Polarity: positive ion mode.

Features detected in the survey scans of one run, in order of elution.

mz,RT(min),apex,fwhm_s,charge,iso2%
393.198,7.69,1.2e4,3,1,-
469.231,7.69,1.1e4,3,1,-
808.873,7.69,1.0e4,3,-,-
793.548,7.69,9.9e3,4,-,-
848.542,7.69,9.6e3,4,1,-
818.600,7.69,8.8e3,3,1,-
193.159,7.69,8.6e3,3,-,-
447.249,7.69,7.7e3,13,-,-
149.131,7.69,7.6e3,3,-,-
764.547,7.69,6.4e3,3,1,-
461.188,7.69,5.3e3,3,-,-
702.543,7.69,5.2e3,14,-,-
941.610,7.69,5.1e3,3,1,61
625.519,7.69,4.8e3,17,1,-
783.217,7.69,4.7e3,2,-,-
119.085,7.69,4.7e3,3,-,-
473.141,7.69,4.7e3,3,-,-
802.519,7.69,4.3e3,3,1,-
828.538,7.69,4.3e3,4,-,-
721.475,7.69,4.2e3,4,-,-
546.487,7.70,1.9e4,4,1,8
361.233,7.70,1.6e4,60,-,-
876.571,7.70,1.5e4,4,1,23
335.163,7.70,9.3e3,4,-,-
437.195,7.70,8.4e3,8,1,-
854.562,7.70,6.4e3,3,1,-
135.116,7.70,5.3e3,4,-,-
599.502,7.70,4.7e3,5,1,-
414.270,7.70,4.0e3,9,-,-
858.594,7.70,4.0e3,3,-,-
738.528,7.70,3.9e3,4,-,-
379.283,7.71,1.3e4,3,1,-
247.241,7.72,1.7e4,3,1,-
441.252,7.72,1.3e4,3,-,-
406.263,7.72,5.8e3,34,-,-
425.281,7.72,5.4e3,3,-,-
362.238,7.72,4.9e3,5,-,-
675.488,7.72,4.3e3,3,1,-
429.296,7.72,2.6e4,3,1,-
283.261,7.72,5.2e3,3,-,-
407.315,7.73,2.1e4,3,1,-
363.266,7.73,4.3e3,3,2,-
308.295,7.73,1.2e4,3,1,-
415.236,7.74,1.3e4,3,1,-
353.265,7.74,1.1e4,3,-,-
649.471,7.74,4.2e3,3,1,-
185.115,7.75,6.1e3,26,-,-
354.335,7.77,7.0e3,1,1,-
445.332,7.77,4.0e3,7,-,-
510.355,7.79,1.1e4,3,1,-
210.127,7.79,5.6e3,3,-,-
217.104,7.79,5.6e3,3,-,-
574.384,7.80,3.9e3,4,1,-
256.263,7.80,3.9e3,4,-,-
552.403,7.81,9.2e3,3,-,-
375.225,7.81,1.5e4,3,-,-
331.262,7.81,1.4e4,3,1,-
481.208,7.82,5.6e3,4,1,38
227.627,7.82,7.0e3,3,2,-
363.305,7.82,4.9e3,4,-,-
218.641,7.82,4.0e3,4,-,-
376.275,7.83,2.8e4,3,2,-
536.371,7.83,1.9e4,3,-,-
283.261,7.83,1.4e4,3,-,-
554.421,7.83,9.3e3,3,2,-
425.275,7.83,9.2e3,4,1,-
494.317,7.83,8.8e3,25,-,-
385.260,7.83,8.4e3,3,2,-
362.236,7.83,6.8e3,6,-,-
368.284,7.83,6.7e3,3,2,-
363.311,7.83,4.4e3,3,-,-
558.355,7.83,7.0e3,5,-,-
713.445,7.83,6.2e3,21,1,-
577.915,7.83,5.6e3,5,1,-
766.545,7.83,4.5e3,3,-,-
765.543,7.83,4.2e3,2,-,-
386.259,7.83,4.2e3,2,2,-
578.417,7.84,1.1e4,6,1,-
236.073,7.84,4.1e3,2,-,-
512.502,7.85,1.5e4,4,1,-
351.227,7.85,1.2e4,3,1,-
165.989,7.85,8.2e3,66,-,-
289.250,7.85,5.1e3,3,-,-
345.210,7.86,4.9e3,4,-,-
371.099,7.87,1.1e4,2,1,-
355.069,7.87,8.5e3,3,1,-
100.956,7.87,5.8e3,23,-,-
559.131,7.88,1.5e4,3,1,35
539.348,7.88,1.0e4,3,1,-
334.308,7.89,8.1e3,6,1,-
141.982,7.89,3.7e4,25,-,-
98.960,7.89,1.6e4,23,-,-
91.504,7.90,1.2e4,23,-,-
111.020,7.90,4.7e3,31,-,-
99.512,7.90,1.0e4,22,-,-
229.142,7.91,5.4e3,3,-,-
445.338,7.91,3.9e3,7,-,-
90.507,7.91,3.3e4,22,-,-
143.959,7.91,8.9e3,23,-,-
280.095,7.92,4.0e3,8,-,-
489.362,7.92,8.1e3,80,-,-
565.364,7.93,1.8e4,3,1,9
140.995,7.93,1.4e4,25,-,-
184.985,7.94,1.7e4,23,-,-
217.104,7.94,7.1e3,6,-,-
100.510,7.94,4.6e3,23,-,-
433.270,7.95,1.4e4,20,1,-
488.357,7.95,3.5e4,79,-,-
125.083,7.96,1.1e4,15,-,-
217.107,7.96,6.9e3,6,-,-
186.981,7.96,6.6e3,23,-,-
882.492,7.96,5.5e3,28,1,-
428.335,7.97,8.3e3,8,1,-
472.364,7.97,7.0e3,8,-,-
142.988,7.97,5.9e3,24,-,-
538.342,7.98,9.0e3,32,1,-
437.197,7.98,4.3e3,5,-,-
280.095,7.98,4.0e3,5,-,-
516.344,7.98,3.0e4,4,1,-
118.122,7.98,1.1e4,7,-,-
393.213,8.01,7.7e3,3,-,-
377.242,8.01,3.4e4,3,1,-
371.224,8.01,6.1e3,3,-,-
542.358,8.02,1.4e4,4,1,6
445.230,8.02,5.3e3,2,-,-
796.606,8.02,5.3e3,5,-,-
197.172,8.02,2.2e4,95,-,-
496.373,8.02,5.1e3,4,-,-
675.542,8.03,2.1e4,10,1,8
734.567,8.03,2.1e4,49,1,-
199.188,8.03,7.7e3,92,-,-
383.278,8.03,4.5e3,41,-,-
422.301,8.04,4.2e3,6,-,-
733.556,8.04,1.0e4,37,-,-
118.121,8.04,1.0e4,3,-,-
400.304,8.04,4.5e3,62,-,-
247.167,8.05,4.0e3,7,-,-
354.285,8.06,6.2e3,17,-,-
217.104,8.06,6.1e3,8,-,-
560.409,8.06,4.7e3,11,1,-
280.098,8.06,4.1e3,3,-,-
236.073,8.07,4.7e3,12,-,-
641.130,8.07,3.9e3,3,1,39
564.437,8.08,4.1e3,4,1,-
354.194,8.09,6.3e3,2,1,40
586.421,8.09,5.6e3,7,-,-
395.219,8.09,3.7e4,3,1,36
540.534,8.09,1.7e4,4,1,-
893.558,8.09,7.0e3,23,1,21
437.190,8.09,6.0e3,3,-,-
449.143,8.09,4.6e3,2,-,-
867.542,8.10,3.1e4,22,1,7
723.499,8.10,1.6e4,3,-,-
788.620,8.13,1.4e4,3,-,-
546.392,8.13,1.1e4,4,1,-
568.372,8.13,6.3e3,4,1,-
625.393,8.14,2.2e4,12,1,7
834.596,8.14,3.8e4,3,-,-
473.264,8.14,2.6e4,20,1,-
380.208,8.14,2.0e4,5,1,37
742.555,8.14,1.9e4,4,1,-
876.568,8.14,1.7e4,7,1,19
727.844,8.14,1.7e4,3,-,-
740.556,8.14,1.7e4,4,-,-
666.482,8.14,1.5e4,4,1,-
824.550,8.14,1.2e4,8,1,-
848.541,8.14,1.1e4,7,1,-
854.563,8.14,8.4e3,4,1,-
822.528,8.14,7.0e3,8,1,-
772.523,8.14,6.4e3,2,-,-
721.474,8.14,5.2e3,4,-,-
337.104,8.14,4.5e3,27,-,-
748.524,8.14,4.1e3,15,-,-
745.483,8.14,4.0e3,7,-,-
766.574,8.15,3.5e4,3,1,-
581.367,8.15,3.4e4,12,1,-
725.830,8.15,3.1e4,3,1,-
828.550,8.15,2.7e4,3,1,-
808.873,8.15,2.5e4,3,-,-
752.523,8.15,2.3e4,4,-,-
830.566,8.15,2.3e4,3,1,-
265.253,8.15,2.3e4,5,1,-
783.217,8.15,2.2e4,3,1,-
413.266,8.15,1.8e4,14,1,-
339.182,8.15,1.5e4,5,1,33
816.584,8.15,1.4e4,4,1,-
790.564,8.15,1.4e4,4,1,-
780.837,8.15,1.3e4,3,-,-
818.600,8.15,1.2e4,4,1,-
764.547,8.15,9.5e3,4,1,-
749.513,8.15,8.6e3,3,-,-
792.585,8.15,7.9e3,4,-,-
793.549,8.15,6.1e3,6,-,-
327.224,8.15,5.4e3,5,1,-
701.554,8.15,5.2e3,8,-,-
858.594,8.15,5.2e3,3,-,-
236.070,8.15,4.7e3,7,-,-
457.399,8.15,4.6e3,4,1,-
405.261,8.15,3.3e4,69,-,-
437.197,8.15,1.2e4,4,1,-
741.535,8.15,1.1e4,7,-,-
301.075,8.15,9.9e3,12,1,-
668.496,8.15,9.5e3,4,-,-
753.583,8.15,7.7e3,3,-,-
702.548,8.15,5.6e3,14,-,-
722.506,8.15,5.5e3,7,-,-
738.527,8.15,5.3e3,4,1,-
872.536,8.15,4.3e3,8,-,-
744.594,8.16,5.1e3,8,-,-
735.587,8.16,4.5e3,11,-,-
217.104,8.18,4.8e3,2,-,-
681.575,8.19,5.8e3,3,1,-
681.581,8.20,5.8e3,3,1,-
293.282,8.21,9.7e3,3,1,-
118.064,8.21,8.0e3,9,-,-
651.566,8.21,6.4e3,3,1,-
284.295,8.23,2.9e4,4,1,-
383.203,8.23,9.0e3,23,-,-
451.317,8.23,1.9e4,3,1,-
199.188,8.23,7.3e3,55,1,-
236.070,8.23,5.0e3,3,-,-
719.629,8.24,1.1e4,4,1,15
354.285,8.25,6.8e3,39,1,-
280.098,8.26,3.9e3,10,-,-
194.153,8.26,1.6e4,127,-,-
735.571,8.28,5.1e3,13,-,-
494.564,8.29,7.6e3,4,-,-
419.350,8.29,4.3e3,3,1,-
319.298,8.29,8.5e3,3,1,-
568.428,8.31,9.6e3,3,1,9
247.167,8.31,4.2e3,9,-,-
279.092,8.31,2.3e4,120,-,-
445.335,8.31,4.7e3,43,-,-
217.104,8.32,7.9e3,3,-,-
516.388,8.32,4.1e3,29,-,-
229.142,8.32,7.2e3,6,-,-
428.335,8.32,7.0e3,24,-,-
472.364,8.35,6.0e3,26,-,-
166.104,8.35,5.9e3,3,-,-
610.577,8.35,4.6e3,3,1,-
341.303,8.37,8.9e3,3,1,-
312.090,8.37,3.9e3,4,-,-
149.081,8.38,5.3e3,25,-,-
357.137,8.39,7.4e3,83,1,-
633.148,8.39,4.9e3,3,1,44
148.086,8.41,4.4e3,44,-,-
280.098,8.41,3.9e3,3,-,-
236.070,8.42,5.1e3,5,-,-
406.268,8.42,5.4e3,3,-,-
299.140,8.43,8.8e3,3,1,-
419.350,8.43,4.8e3,3,1,-
820.614,8.43,4.2e3,4,1,-
776.588,8.45,7.4e3,3,1,-
735.571,8.45,4.2e3,17,-,-
733.560,8.47,1.1e4,6,-,-
737.516,8.47,5.9e3,4,1,12
247.167,8.47,5.0e3,32,-,-
663.454,8.47,2.1e4,11,-,-
693.491,8.48,1.0e4,4,1,9
567.377,8.48,6.2e3,3,1,-
688.535,8.48,2.4e4,4,1,9
229.142,8.48,7.6e3,2,-,-
522.596,8.49,1.1e4,4,1,7
593.396,8.50,6.0e3,3,1,13
220.023,8.50,5.4e3,55,-,-
644.508,8.50,3.0e4,4,1,6
708.506,8.50,2.4e4,11,1,-
649.465,8.50,1.8e4,4,1,-
209.203,8.51,1.6e4,2,-,-
284.297,8.51,1.6e4,1,1,-
332.336,8.51,1.3e4,2,-,-
471.333,8.51,4.7e3,66,-,-
605.437,8.52,3.3e4,4,1,-
600.482,8.52,2.9e4,4,1,6
556.456,8.52,2.3e4,4,1,6
685.434,8.52,9.3e3,11,1,-
584.486,8.52,8.8e3,4,1,-
261.130,8.52,7.7e3,63,-,-
427.304,8.52,6.8e3,67,-,-
236.073,8.52,5.8e3,8,-,-
628.513,8.52,4.8e3,4,1,-
517.386,8.52,3.3e4,4,1,4
473.361,8.52,1.3e4,5,1,-
512.428,8.52,8.4e3,4,1,-
778.534,8.52,5.2e3,9,1,-
136.021,8.52,4.5e3,171,-,-
540.462,8.53,8.8e3,4,1,-
406.264,8.53,5.5e3,25,-,-
229.139,8.55,8.2e3,53,-,-
413.473,8.60,2.8e4,2,1,-
149.023,8.60,1.5e4,4,-,-
429.240,8.60,8.0e3,4,1,11
166.106,8.60,6.9e3,17,-,-
121.028,8.60,4.7e3,4,-,-
261.133,8.60,7.6e3,3,-,-
217.104,8.61,8.0e3,21,-,-
236.070,8.64,4.5e3,4,-,-
401.338,8.65,3.8e3,3,1,-
220.026,8.65,5.5e3,4,-,-
425.214,8.66,7.2e3,57,1,-
234.040,8.66,2.1e4,158,1,-
459.301,8.67,1.2e4,3,1,-
481.284,8.67,5.7e3,3,1,-
504.358,8.67,5.6e3,3,1,-
403.239,8.67,4.7e3,3,1,-
830.565,8.67,6.7e3,7,1,-
166.102,8.67,6.2e3,3,-,-
804.549,8.69,1.6e4,11,-,-
248.055,8.70,4.4e3,90,-,-
805.552,8.71,7.2e3,10,-,-
550.627,8.74,7.2e3,5,-,-
268.261,8.75,3.8e3,3,-,-
339.679,8.75,2.0e4,2,-,-
303.303,8.75,1.1e4,3,1,-
282.281,8.75,4.9e3,4,-,-
282.277,8.76,4.9e3,4,1,-
236.070,8.76,4.2e3,5,-,-
217.107,8.78,7.5e3,3,-,-
312.325,8.84,1.5e4,4,1,-
166.106,8.85,6.6e3,70,-,-
217.104,8.86,9.0e3,10,-,-
441.296,8.87,1.1e4,7,1,-
419.315,8.87,5.4e3,7,1,-
220.023,8.94,5.6e3,6,-,-
217.107,8.98,8.5e3,2,-,-
304.303,9.00,3.2e4,1,-,-
209.203,9.00,1.7e4,2,-,-
284.297,9.00,1.6e4,1,-,-
332.334,9.00,1.3e4,2,-,-
280.098,9.00,8.2e3,3,-,-
393.212,9.00,7.4e3,2,-,-
310.311,9.00,5.2e3,2,-,-
167.993,9.00,3.9e3,2,-,-
806.563,9.01,9.0e3,17,1,-
784.581,9.02,1.6e4,19,-,-
147.931,9.02,1.5e4,56,-,-
229.142,9.03,6.7e3,2,-,-
785.587,9.06,6.2e3,18,-,-
220.023,9.09,4.9e3,5,-,-
149.931,9.10,1.5e4,57,-,-
220.026,9.14,4.8e3,2,-,-
220.023,9.17,4.9e3,4,-,-
758.567,9.18,2.1e4,25,-,-
759.570,9.21,8.4e3,26,-,-
780.549,9.22,1.1e4,37,1,-
220.026,9.24,4.7e3,4,-,-
229.142,9.25,6.5e3,8,-,-
220.023,9.27,4.8e3,2,-,-
366.374,9.30,7.0e3,3,1,-
761.591,9.37,5.5e3,2,-,-
220.023,9.39,4.8e3,10,-,-
229.139,9.39,6.8e3,7,-,-
429.373,9.46,1.5e4,3,1,-
430.372,9.46,4.2e3,4,-,-
209.202,9.50,1.9e4,1,-,-
332.331,9.50,1.2e4,1,-,-
280.098,9.50,8.0e3,2,1,-
393.212,9.50,7.8e3,1,-,-
167.995,9.50,5.6e3,2,-,-
316.930,9.50,5.5e3,1,-,-
217.104,9.52,8.5e3,32,-,-
220.026,9.52,5.2e3,3,-,-
229.142,9.53,8.1e3,5,-,-
229.139,9.60,7.0e3,8,-,-
236.070,9.61,3.9e3,5,-,-
783.568,9.62,4.5e3,44,-,-
429.374,9.63,3.9e3,4,-,-
229.142,9.71,7.1e3,2,-,-
429.371,9.76,7.6e3,5,1,-
361.232,9.79,4.4e3,39,-,-
220.023,9.80,5.2e3,19,-,-
361.237,9.81,3.9e3,4,-,-
220.026,9.87,5.0e3,2,-,-
415.357,9.89,6.0e3,4,-,-
416.363,9.90,1.2e4,5,1,-
453.332,9.90,5.4e3,3,1,-
431.354,9.90,4.6e3,3,-,-
220.026,9.97,5.0e3,3,-,-
279.092,9.99,1.1e4,2,-,-
304.303,10.00,3.7e4,2,-,-
216.918,10.00,2.4e4,2,-,-
209.202,10.00,1.8e4,2,-,-
312.329,10.00,8.4e3,2,-,-
280.098,10.00,6.3e3,2,-,-
310.311,10.00,5.3e3,1,-,-
316.929,10.00,4.8e3,2,-,-
167.993,10.00,4.2e3,2,-,-
450.290,10.01,4.1e3,65,-,-
229.142,10.01,9.6e3,16,-,-
279.092,10.03,1.2e4,3,1,3
229.139,10.03,9.0e3,3,-,-
220.026,10.05,5.6e3,4,-,-
220.023,10.12,5.4e3,6,-,-
229.139,10.15,8.5e3,5,-,-
558.486,10.15,2.9e4,4,1,7
518.493,10.15,1.7e4,4,1,7
492.477,10.16,3.9e3,4,1,-
279.092,10.17,1.2e4,30,-,-
445.365,10.21,1.0e4,4,1,-
229.142,10.23,8.6e3,4,-,-
